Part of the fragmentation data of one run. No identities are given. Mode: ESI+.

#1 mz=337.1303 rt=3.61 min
[62.0665, 24 | 117.0718, 20 | 122.0750, 27 | 133.1201, 23 | 137.1037, 25 | 147.0764, 44 | 148.0821, 21 | 171.0788, 72 | 173.0914, 42 | 184.1299, 24 | 197.9874, 21 | 211.0966, 22 | 213.1276, 57 | 214.1297, 38 | 215.1438, 41 | 258.1845, 100 | 259.1875, 26 | 290.8842, 24]

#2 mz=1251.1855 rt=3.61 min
[164.1001, 14 | 192.1129, 21 | 240.1088, 14 | 254.7463, 13 | 275.2513, 14 | 300.1319, 16 | 330.1491, 100 | 330.2786, 17 | 331.1523, 32 | 332.1418, 34 | 336.0986, 15 | 834.3308, 13 | 890.9260, 12 | 926.0482, 16 | 931.3735, 13 | 957.7921, 13 | 975.9931, 13 | 1035.2902, 16]

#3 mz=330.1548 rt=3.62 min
[109.0460, 88 | 110.0586, 31 | 110.0983, 25 | 123.0355, 24 | 123.0567, 32 | 124.0693, 26 | 133.0467, 23 | 135.0597, 74 | 144.0625, 24 | 148.0674, 43 | 149.0523, 23 | 151.0409, 61 | 161.0759, 41 | 163.0934, 89 | 164.0870, 48 | 178.1025, 36 | 192.1179, 100 | 302.1388, 26]

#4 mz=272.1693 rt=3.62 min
[54.0533, 11 | 110.9121, 11 | 121.0386, 100 | 121.0668, 15 | 122.0420, 10 | 133.0834, 11 | 158.9353, 10 | 159.0856, 19 | 159.0894, 16 | 160.0865, 18 | 184.0653, 13 | 185.0694, 62 | 186.0761, 16 | 198.1239, 10 | 201.1278, 46 | 202.1323, 11 | 229.1239, 16 | 254.1655, 11]

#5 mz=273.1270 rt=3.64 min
[52.9542, 7 | 95.0585, 9 | 121.0399, 100 | 122.0439, 14 | 144.0553, 8 | 144.0719, 7 | 145.0738, 10 | 147.0892, 6 | 158.0733, 7 | 159.0920, 52 | 160.0928, 8 | 171.1396, 6 | 184.0634, 10 | 185.0728, 58 | 201.1268, 11 | 202.1352, 17 | 229.1182, 7 | 250.0857, 6]

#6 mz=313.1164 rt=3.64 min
[62.0132, 12 | 95.0561, 13 | 96.0645, 10 | 111.0757, 10 | 117.9133, 10 | 121.0408, 100 | 131.0592, 12 | 136.9711, 11 | 145.0784, 19 | 146.0856, 48 | 147.0876, 19 | 149.0620, 13 | 182.8818, 10 | 194.0864, 10 | 202.1795, 12 | 216.1232, 10 | 259.9380, 11 | 269.8759, 11]

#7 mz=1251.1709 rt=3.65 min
[158.9604, 10 | 168.1766, 9 | 178.1063, 12 | 184.1544, 9 | 192.1183, 16 | 193.1299, 14 | 221.2621, 11 | 233.9319, 11 | 290.2976, 11 | 330.0150, 13 | 330.1487, 100 | 331.1567, 32 | 333.1753, 10 | 567.2320, 10 | 722.7689, 11 | 797.7475, 9 | 884.2265, 13 | 1044.7393, 11]

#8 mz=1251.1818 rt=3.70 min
[77.0504, 8 | 132.0109, 7 | 137.0734, 9 | 151.0439, 8 | 287.3073, 9 | 295.1496, 8 | 330.1505, 100 | 330.1926, 7 | 331.1464, 16 | 335.0969, 7 | 368.2410, 9 | 514.2951, 7 | 585.1751, 7 | 744.1774, 7 | 804.9581, 7 | 819.2452, 7 | 875.0580, 9 | 876.0651, 10]

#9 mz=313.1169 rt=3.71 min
[92.8979, 3 | 94.0154, 3 | 95.0601, 10 | 118.0428, 3 | 121.0404, 100 | 125.0127, 3 | 131.0621, 4 | 145.0739, 8 | 146.0847, 65 | 147.0860, 5 | 153.8774, 4 | 176.0414, 3 | 178.0579, 3 | 193.0765, 11 | 231.0473, 4]

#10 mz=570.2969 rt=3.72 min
[95.0080, 24 | 98.1216, 28 | 104.1313, 18 | 147.0808, 21 | 187.1344, 22 | 210.9809, 17 | 213.1227, 55 | 216.9870, 20 | 229.1467, 23 | 258.1848, 100 | 260.9494, 20 | 284.3194, 19 | 307.1563, 20 | 318.8978, 21 | 365.3860, 21 | 366.0406, 18 | 384.7299, 22 | 430.8553, 21]

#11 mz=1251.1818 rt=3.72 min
[46.9708, 12 | 132.9823, 11 | 160.8503, 10 | 192.1167, 15 | 217.9879, 13 | 225.1124, 9 | 267.3118, 11 | 329.9242, 13 | 330.1496, 100 | 331.1509, 19 | 415.0482, 9 | 463.0689, 14 | 466.2179, 8 | 528.8950, 8 | 663.6819, 12 | 747.0742, 15 | 841.9134, 11 | 999.0653, 9]

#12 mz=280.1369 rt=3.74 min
[95.0618, 23 | 118.8399, 23 | 121.0390, 100 | 130.0653, 17 | 132.0796, 18 | 138.9979, 24 | 144.0743, 15 | 145.0770, 21 | 146.0832, 17 | 147.0856, 12 | 148.9763, 17 | 149.0230, 29 | 158.0869, 17 | 172.1016, 13 | 173.1067, 55 | 184.0624, 14 | 199.0872, 35 | 247.1011, 16]

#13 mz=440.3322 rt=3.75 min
[147.0804, 8 | 159.0805, 4 | 172.0833, 4 | 199.1075, 5 | 213.1272, 18 | 214.1287, 5 | 215.1435, 29 | 216.1504, 5 | 229.1535, 4 | 241.1613, 4 | 258.1855, 100 | 259.1880, 22]

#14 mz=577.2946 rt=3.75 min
[175.0804, 11 | 179.8475, 9 | 213.1288, 21 | 215.1441, 25 | 255.2262, 10 | 256.1683, 83 | 257.1733, 39 | 258.1833, 100 | 259.1865, 20 | 318.0924, 14 | 336.0992, 28 | 337.1148, 13 | 338.1017, 24 | 339.1595, 10 | 346.1032, 13 | 348.0949, 12 | 348.1248, 9 | 542.2383, 10]

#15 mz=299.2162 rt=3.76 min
[60.0140, 24 | 90.9398, 32 | 108.9609, 26 | 115.0306, 29 | 121.0633, 56 | 135.0514, 27 | 147.0792, 80 | 159.0798, 74 | 171.0799, 83 | 172.0855, 40 | 173.0932, 71 | 200.1093, 37 | 213.1281, 100 | 215.1400, 49 | 229.1497, 34 | 258.1838, 86 | 259.1873, 25 | 299.2192, 35]

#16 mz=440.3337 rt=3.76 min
[81.0834, 3 | 93.9556, 4 | 108.0239, 3 | 128.0552, 4 | 131.0773, 4 | 147.0783, 10 | 159.0804, 7 | 171.0806, 6 | 173.0979, 6 | 193.1307, 3 | 201.0320, 3 | 213.1287, 14 | 215.1411, 11 | 217.1571, 3 | 229.1608, 9 | 258.1470, 4 | 258.1843, 100 | 259.1865, 20]

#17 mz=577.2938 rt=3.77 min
[171.0815, 15 | 173.2130, 12 | 213.1265, 24 | 215.1419, 21 | 256.1697, 100 | 257.1740, 18 | 258.1849, 93 | 259.1867, 34 | 318.0921, 11 | 320.1017, 12 | 336.1032, 26 | 337.1059, 11 | 338.1092, 34 | 340.1096, 19 | 346.0956, 13 | 348.0979, 12 | 573.2508, 14 | 575.2668, 12]

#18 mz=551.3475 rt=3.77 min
[147.0826, 46 | 159.0757, 15 | 164.9144, 13 | 171.0796, 19 | 208.2435, 13 | 213.1219, 17 | 214.1320, 14 | 215.1422, 37 | 230.1601, 14 | 258.1215, 15 | 258.1850, 100 | 259.1933, 28 | 260.1888, 15 | 316.8539, 13 | 331.3429, 13 | 342.8495, 14 | 368.8907, 15 | 519.0092, 14]

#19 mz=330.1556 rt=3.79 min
[109.0417, 12 | 110.0501, 21 | 121.0403, 16 | 123.0617, 32 | 135.0589, 29 | 136.0668, 29 | 139.0495, 12 | 146.0302, 13 | 147.0586, 36 | 148.0696, 19 | 150.0728, 16 | 151.0414, 27 | 161.0725, 37 | 163.0936, 43 | 178.1028, 29 | 192.1180, 100 | 193.0449, 12 | 265.1943, 12]

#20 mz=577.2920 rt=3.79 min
[141.9227, 13 | 179.9916, 14 | 213.1290, 30 | 214.1320, 16 | 216.1288, 17 | 242.1485, 15 | 256.1267, 14 | 256.1668, 100 | 257.1798, 14 | 259.1937, 13 | 331.1001, 14 | 336.0935, 22 | 338.1095, 20 | 339.1145, 14 | 340.1134, 27 | 347.0894, 16 | 366.9702, 14 | 411.9641, 15]

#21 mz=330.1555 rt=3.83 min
[103.0560, 21 | 109.0439, 58 | 110.0489, 19 | 115.0547, 25 | 123.0601, 46 | 133.0466, 16 | 134.0525, 19 | 135.0601, 79 | 136.0686, 34 | 137.0756, 15 | 147.0641, 33 | 151.0383, 53 | 161.0757, 42 | 163.0922, 45 | 178.1029, 32 | 192.1197, 100 | 193.1214, 37 | 330.1530, 31]

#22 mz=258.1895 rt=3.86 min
[103.0516, 14 | 113.9721, 14 | 115.0519, 15 | 116.0146, 15 | 125.0142, 100 | 126.0215, 13 | 127.0133, 48 | 144.0575, 13 | 147.0819, 25 | 158.0831, 19 | 159.0769, 19 | 171.0804, 64 | 173.0960, 19 | 198.1057, 23 | 213.1280, 37 | 214.1253, 14 | 215.1434, 27 | 233.1438, 16]

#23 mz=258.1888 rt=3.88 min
[62.0146, 7 | 100.9929, 7 | 103.0555, 10 | 125.0153, 100 | 127.0123, 25 | 132.0574, 8 | 139.0342, 7 | 141.0401, 8 | 145.0600, 7 | 147.0800, 12 | 170.0708, 9 | 171.0804, 28 | 172.0855, 7 | 173.1008, 7 | 183.1210, 7 | 198.1034, 16 | 213.1275, 25 | 258.1876, 11]

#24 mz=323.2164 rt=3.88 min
[51.0638, 15 | 97.0656, 14 | 115.9202, 14 | 123.1127, 17 | 124.1151, 20 | 142.1236, 100 | 143.1330, 14 | 149.9012, 15 | 151.0535, 17 | 160.1264, 17 | 168.0961, 16 | 170.0422, 21 | 179.9326, 15 | 180.0795, 17 | 182.0957, 49 | 210.9025, 21 | 212.1154, 16 | 314.1631, 15]

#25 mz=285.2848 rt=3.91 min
[121.0403, 100 | 123.1129, 40 | 146.0880, 38 | 159.0970, 77 | 161.0498, 29 | 173.1092, 37 | 174.0864, 38 | 184.1098, 54 | 185.0709, 64 | 185.1143, 45 | 187.1181, 38 | 202.1255, 34 | 211.1168, 38 | 212.1388, 49 | 223.9403, 29 | 236.9243, 33 | 237.0898, 32 | 267.1353, 32]

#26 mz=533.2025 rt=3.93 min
[69.0795, 13 | 112.0375, 48 | 113.0454, 12 | 133.0901, 13 | 177.1087, 12 | 204.1621, 11 | 210.0884, 13 | 219.1529, 26 | 235.1426, 14 | 260.1653, 12 | 278.0904, 100 | 280.0880, 18 | 284.8597, 12 | 330.1595, 18 | 331.1513, 11 | 435.0792, 12 | 449.0681, 12 | 472.1452, 14]

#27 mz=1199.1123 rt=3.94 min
[112.0383, 100 | 113.0391, 27 | 140.9569, 24 | 278.0876, 67 | 280.0864, 72 | 692.2496, 25 | 766.7583, 31 | 789.9009, 33 | 818.9087, 27 | 866.7582, 30 | 882.5921, 25 | 943.8783, 29 | 943.9912, 84 | 944.0598, 25 | 944.9750, 26 | 1023.8006, 24 | 1037.3138, 23 | 1080.4319, 23]

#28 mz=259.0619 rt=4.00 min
[105.0716, 48 | 121.0698, 38 | 126.9830, 34 | 128.0619, 42 | 133.0625, 39 | 134.9356, 38 | 145.1008, 33 | 146.0782, 37 | 147.0815, 57 | 155.9979, 45 | 167.9182, 32 | 171.0808, 100 | 173.0950, 34 | 176.8995, 34 | 198.0993, 34 | 213.1270, 80 | 214.1290, 34 | 215.1380, 31]

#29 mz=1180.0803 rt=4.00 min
[60.0571, 14 | 107.9700, 19 | 132.9868, 15 | 193.1250, 14 | 258.1741, 14 | 259.0581, 100 | 259.1323, 18 | 259.9631, 15 | 260.0640, 27 | 278.0648, 19 | 305.1834, 15 | 330.1486, 49 | 331.1433, 14 | 371.0954, 14 | 706.6826, 19 | 849.6863, 14 | 856.4294, 17 | 943.9984, 31]

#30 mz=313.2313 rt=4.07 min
[154.0258, 44 | 182.0907, 51 | 183.0703, 48 | 184.1178, 80 | 185.1221, 100 | 191.1474, 53 | 197.1205, 47 | 198.1266, 97 | 212.1652, 46 | 214.0363, 54 | 225.2859, 72 | 237.1054, 51 | 253.0594, 55 | 259.9091, 47 | 260.0599, 67 | 280.1669, 55 | 286.1079, 54 | 313.2270, 76]

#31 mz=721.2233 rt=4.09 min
[151.0415, 20 | 158.9604, 18 | 178.1008, 19 | 190.1048, 19 | 194.1141, 21 | 256.0517, 21 | 269.0144, 19 | 328.1386, 20 | 330.1499, 95 | 357.2527, 19 | 390.0560, 92 | 391.0488, 29 | 392.0717, 100 | 393.0732, 37 | 394.0652, 38 | 395.0742, 22 | 407.9149, 20 | 408.0681, 30]

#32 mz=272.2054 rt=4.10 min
[97.9936, 37 | 119.0854, 33 | 121.0391, 31 | 121.0682, 44 | 121.9256, 39 | 144.0506, 34 | 147.0840, 100 | 154.9807, 34 | 159.0862, 34 | 164.9427, 33 | 171.0814, 51 | 173.0953, 62 | 198.1037, 68 | 202.1060, 34 | 209.1063, 37 | 213.1286, 81 | 215.1363, 50 | 259.0916, 33]

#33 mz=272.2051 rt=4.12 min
[103.0516, 24 | 106.9818, 25 | 121.0603, 29 | 122.0706, 24 | 131.0409, 27 | 132.0641, 26 | 144.0561, 43 | 147.0784, 65 | 148.0842, 43 | 158.0759, 56 | 159.0815, 60 | 171.0808, 100 | 173.0961, 69 | 185.1198, 26 | 198.1069, 35 | 213.1283, 67 | 215.1406, 69 | 216.9666, 25]

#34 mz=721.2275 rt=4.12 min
[151.0388, 17 | 193.1280, 17 | 218.9764, 16 | 256.0409, 20 | 328.1315, 26 | 329.1323, 15 | 330.1483, 24 | 331.1450, 20 | 331.1674, 15 | 337.0115, 15 | 390.0588, 100 | 391.0626, 34 | 392.0695, 76 | 393.0792, 37 | 394.0722, 57 | 395.0665, 18 | 408.0657, 40 | 586.8135, 16]

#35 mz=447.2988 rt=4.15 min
[86.9625, 48 | 109.0430, 100 | 135.0583, 54 | 146.0423, 64 | 151.0342, 48 | 160.0617, 89 | 187.0800, 45 | 195.0773, 67 | 198.1471, 41 | 225.0825, 46 | 250.1169, 65 | 264.1550, 54 | 308.1304, 53 | 330.1520, 47 | 386.1366, 56 | 407.4884, 44 | 417.3383, 49 | 429.1344, 46]

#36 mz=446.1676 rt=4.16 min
[100.0400, 86 | 102.0546, 98 | 109.0454, 60 | 114.0541, 73 | 116.0711, 45 | 119.0559, 42 | 132.0627, 49 | 135.0603, 63 | 142.0847, 52 | 151.0389, 57 | 158.0857, 46 | 160.0591, 89 | 163.0930, 62 | 186.0775, 100 | 248.1084, 55 | 264.1374, 47 | 386.1404, 51 | 400.1600, 57]

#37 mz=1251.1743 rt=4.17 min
[123.0423, 6 | 192.1220, 8 | 193.1170, 6 | 202.1935, 6 | 209.1176, 7 | 216.1699, 5 | 314.1284, 6 | 329.7220, 7 | 330.1492, 100 | 331.1513, 15 | 332.1587, 5 | 333.1533, 5 | 594.0485, 5 | 810.7514, 7 | 932.8809, 7 | 965.2662, 6 | 1022.8978, 6 | 1121.9148, 6]

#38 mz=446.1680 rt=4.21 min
[100.0391, 27 | 102.0560, 72 | 109.0444, 36 | 116.0711, 16 | 135.0603, 51 | 140.0677, 17 | 151.0387, 60 | 160.0603, 100 | 186.0760, 54 | 204.1182, 26 | 248.1073, 36 | 264.1376, 32 | 308.1292, 42 | 356.1627, 17 | 386.1397, 25 | 387.1412, 20 | 400.1563, 20 | 446.1627, 32]

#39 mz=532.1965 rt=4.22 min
[87.0144, 24 | 110.9781, 20 | 122.0618, 26 | 135.0884, 23 | 137.0781, 22 | 160.0360, 20 | 162.1174, 24 | 177.0997, 35 | 186.0959, 26 | 192.1253, 24 | 210.9087, 22 | 219.1480, 100 | 235.1326, 33 | 246.1728, 24 | 256.0028, 32 | 447.0971, 21 | 460.1079, 37 | 532.1929, 53]

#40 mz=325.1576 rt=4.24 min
[115.0520, 21 | 121.0413, 100 | 130.0721, 20 | 147.1001, 16 | 165.0218, 20 | 176.1064, 18 | 197.1342, 16 | 202.1086, 19 | 216.8961, 18 | 238.0531, 17 | 243.0103, 24 | 246.1228, 17 | 248.0939, 21 | 250.8918, 17 | 259.0893, 30 | 263.1532, 94 | 288.9864, 24 | 289.1332, 30]

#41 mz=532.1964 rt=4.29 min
[51.0610, 23 | 117.0580, 26 | 134.0609, 25 | 135.0675, 23 | 136.0765, 27 | 146.1024, 23 | 158.1107, 26 | 160.0738, 23 | 192.1021, 100 | 193.1020, 35 | 219.1483, 76 | 235.1499, 52 | 236.1376, 25 | 277.1946, 29 | 314.0262, 27 | 410.8459, 25 | 449.0987, 32 | 465.1741, 24]

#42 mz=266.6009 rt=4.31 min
[95.0724, 26 | 109.0689, 20 | 117.0543, 22 | 118.0671, 39 | 120.0426, 28 | 120.0808, 38 | 133.0870, 34 | 134.0571, 43 | 136.0747, 30 | 146.0949, 74 | 158.9754, 100 | 160.9741, 68 | 162.9701, 28 | 174.0914, 25 | 188.1259, 28 | 192.1037, 20 | 217.1336, 31 | 235.1447, 28]

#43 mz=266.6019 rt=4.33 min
[95.0721, 22 | 105.0712, 30 | 120.0813, 23 | 130.0637, 25 | 132.0807, 38 | 134.0595, 21 | 135.0684, 21 | 136.0762, 42 | 146.0962, 80 | 147.1034, 20 | 158.9748, 100 | 160.9719, 85 | 161.9755, 23 | 162.0905, 21 | 162.9739, 23 | 177.1034, 34 | 189.1364, 33 | 192.0992, 27]

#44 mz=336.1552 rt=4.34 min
[125.0617, 30 | 128.0642, 31 | 135.0569, 29 | 136.0616, 61 | 137.0757, 33 | 138.0289, 66 | 145.0557, 32 | 147.0524, 32 | 149.0740, 33 | 151.0357, 35 | 152.0460, 35 | 161.0751, 30 | 162.0844, 33 | 172.0832, 41 | 192.1179, 100 | 202.1044, 43 | 257.0321, 32 | 287.0644, 42]

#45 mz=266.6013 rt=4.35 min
[118.0606, 43 | 119.0764, 42 | 120.0471, 48 | 120.0806, 88 | 121.9847, 31 | 132.0807, 70 | 145.0878, 39 | 146.0959, 96 | 158.9772, 87 | 160.9728, 100 | 162.0933, 39 | 162.9724, 38 | 172.9537, 36 | 177.1000, 68 | 178.1060, 49 | 189.1444, 41 | 192.1019, 46 | 217.1315, 63]

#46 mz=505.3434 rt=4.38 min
[90.9720, 72 | 139.1316, 85 | 151.0047, 77 | 163.0944, 75 | 202.9553, 77 | 214.8315, 100 | 221.1019, 100 | 255.1592, 83 | 284.7455, 75 | 289.1283, 75 | 293.0469, 75 | 313.1904, 75 | 406.8134, 77 | 443.0445, 94 | 444.8436, 79 | 451.1498, 72 | 479.9224, 92 | 483.3031, 89]

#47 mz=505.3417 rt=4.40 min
[127.0056, 72 | 130.9839, 85 | 160.0638, 80 | 164.9247, 75 | 188.1432, 74 | 207.8990, 79 | 243.1345, 77 | 278.1548, 80 | 280.9333, 84 | 281.1936, 82 | 289.2267, 79 | 313.2119, 77 | 333.0479, 100 | 357.8620, 74 | 358.8378, 79 | 405.4741, 82 | 418.6730, 98 | 429.2747, 80]

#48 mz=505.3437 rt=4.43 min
[159.0683, 92 | 193.9977, 83 | 211.9536, 88 | 255.1152, 100 | 259.8642, 85 | 324.9654, 92 | 329.1803, 87 | 334.8872, 87 | 337.7978, 85 | 349.9770, 87 | 358.9211, 83 | 381.3765, 87 | 381.9636, 83 | 446.8448, 88 | 447.7456, 83 | 484.8455, 88 | 490.1804, 90 | 503.4220, 96]

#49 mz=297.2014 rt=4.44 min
[105.0821, 30 | 116.0577, 37 | 135.0411, 29 | 142.0818, 29 | 144.0601, 33 | 144.9573, 28 | 145.0628, 27 | 147.0778, 100 | 159.0759, 46 | 160.0891, 27 | 171.0797, 61 | 173.0922, 34 | 174.1023, 31 | 187.0013, 43 | 200.9193, 31 | 202.0663, 42 | 204.0858, 27 | 216.1447, 35]

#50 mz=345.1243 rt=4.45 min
[114.0933, 28 | 132.8905, 28 | 170.9547, 24 | 172.0572, 26 | 179.9570, 27 | 184.0354, 25 | 193.0395, 22 | 200.0230, 27 | 210.0509, 100 | 212.0381, 48 | 214.0099, 23 | 214.0390, 26 | 240.3001, 29 | 245.0210, 76 | 246.0189, 34 | 247.0114, 46 | 278.9387, 29 | 307.2420, 26]

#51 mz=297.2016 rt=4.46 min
[80.9473, 51 | 91.0594, 56 | 131.0044, 43 | 133.0971, 35 | 135.0421, 100 | 147.0861, 56 | 153.9367, 54 | 164.9809, 39 | 173.0909, 46 | 176.9341, 46 | 185.0358, 41 | 205.8750, 62 | 212.9920, 43 | 213.1236, 98 | 215.1469, 32 | 254.2478, 55 | 273.3131, 35 | 280.1033, 63]

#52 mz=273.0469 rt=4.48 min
[48.0532, 20 | 99.0028, 22 | 122.1013, 27 | 141.1602, 27 | 146.9214, 24 | 152.9406, 18 | 154.0760, 31 | 154.9854, 25 | 173.0113, 22 | 182.0795, 22 | 182.1045, 24 | 193.0764, 37 | 198.9350, 22 | 209.0651, 19 | 216.9458, 19 | 238.0698, 100 | 239.0658, 19 | 273.0464, 21]

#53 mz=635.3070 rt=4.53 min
[135.0605, 8 | 144.0909, 9 | 160.0510, 7 | 174.0922, 30 | 176.0508, 9 | 190.0582, 12 | 191.0691, 10 | 193.0782, 12 | 194.0874, 9 | 214.1087, 8 | 221.0771, 100 | 222.0855, 19 | 276.1381, 8 | 278.1412, 8 | 333.0948, 9 | 397.2108, 30 | 398.2111, 11 | 399.2259, 8]

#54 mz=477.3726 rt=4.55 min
[135.1183, 24 | 140.0580, 20 | 145.9363, 32 | 148.1058, 18 | 160.0409, 27 | 175.9213, 28 | 202.1112, 18 | 210.1027, 22 | 212.2372, 22 | 232.1722, 30 | 243.0628, 18 | 250.1757, 100 | 251.1846, 48 | 282.1385, 28 | 303.8809, 21 | 322.9943, 30 | 346.8778, 19 | 433.2916, 22]

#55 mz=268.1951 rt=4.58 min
[105.8975, 52 | 118.0062, 66 | 121.0370, 44 | 147.9824, 29 | 148.1301, 54 | 149.9768, 38 | 158.1581, 52 | 159.0730, 45 | 164.9475, 70 | 182.0948, 43 | 196.1112, 35 | 197.0139, 32 | 197.1210, 100 | 198.1092, 45 | 210.1231, 51 | 223.0951, 44 | 248.9314, 35 | 266.1447, 35]

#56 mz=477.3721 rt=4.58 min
[151.0383, 30 | 164.2147, 8 | 186.8758, 11 | 229.1831, 8 | 249.9184, 9 | 250.1778, 100 | 251.1163, 23 | 251.1804, 44 | 257.0735, 12 | 266.1415, 9 | 268.1906, 9 | 281.8980, 9 | 324.8679, 13 | 327.1030, 9 | 329.1328, 11 | 385.0655, 9 | 424.9102, 8 | 426.8530, 10]

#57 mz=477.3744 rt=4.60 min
[47.0663, 8 | 61.9066, 8 | 62.0492, 10 | 106.0082, 10 | 147.8711, 8 | 154.0725, 9 | 179.0183, 8 | 213.1140, 8 | 250.1769, 100 | 251.1197, 17 | 255.1626, 8 | 259.0720, 9 | 281.0768, 8 | 305.1141, 7 | 330.1665, 8 | 350.2857, 8 | 434.9674, 9 | 472.9893, 11]

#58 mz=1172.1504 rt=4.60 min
[65.0750, 15 | 141.1532, 17 | 250.8508, 16 | 251.1238, 100 | 251.1914, 19 | 252.1283, 31 | 253.1762, 19 | 535.4561, 17 | 582.8713, 13 | 641.4139, 12 | 647.1428, 14 | 661.6939, 15 | 867.7084, 19 | 939.2986, 14 | 943.2982, 14 | 943.9813, 14 | 995.4576, 18 | 1068.4679, 15]

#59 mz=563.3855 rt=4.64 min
[60.0432, 66 | 99.0127, 70 | 107.9618, 67 | 162.8455, 84 | 196.9805, 67 | 198.1302, 67 | 209.1693, 67 | 271.1424, 66 | 287.8338, 100 | 313.2118, 75 | 320.8484, 66 | 322.1331, 67 | 341.4026, 69 | 358.9696, 70 | 359.4411, 69 | 404.7529, 95 | 452.9274, 93 | 480.1277, 67]

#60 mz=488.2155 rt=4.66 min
[102.0549, 43 | 109.0450, 24 | 114.0541, 22 | 116.0699, 33 | 135.0617, 25 | 151.0381, 51 | 160.0593, 82 | 186.0770, 50 | 204.1171, 44 | 218.1369, 27 | 248.1054, 76 | 264.1391, 40 | 308.1268, 67 | 356.1565, 23 | 386.1389, 100 | 387.1422, 31 | 446.1602, 87 | 447.1594, 27]

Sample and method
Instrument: maXis
Preparation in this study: Stock compounds (10 mM DMSO) pooled per row into methanol, diluted to 10 µM; Kinetex C18 column, 7 min water-acetonitrile gradient with 0.1% formic acid; Bruker maXis qTOF, positive ESI, data-dependent MS/MS.
Study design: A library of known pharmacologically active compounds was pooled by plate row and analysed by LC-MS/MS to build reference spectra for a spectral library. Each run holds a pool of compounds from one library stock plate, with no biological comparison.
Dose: 10 µM
Extract: methanol
Run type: standard
Study: NIH Pharmacologically Active Library
MassIVE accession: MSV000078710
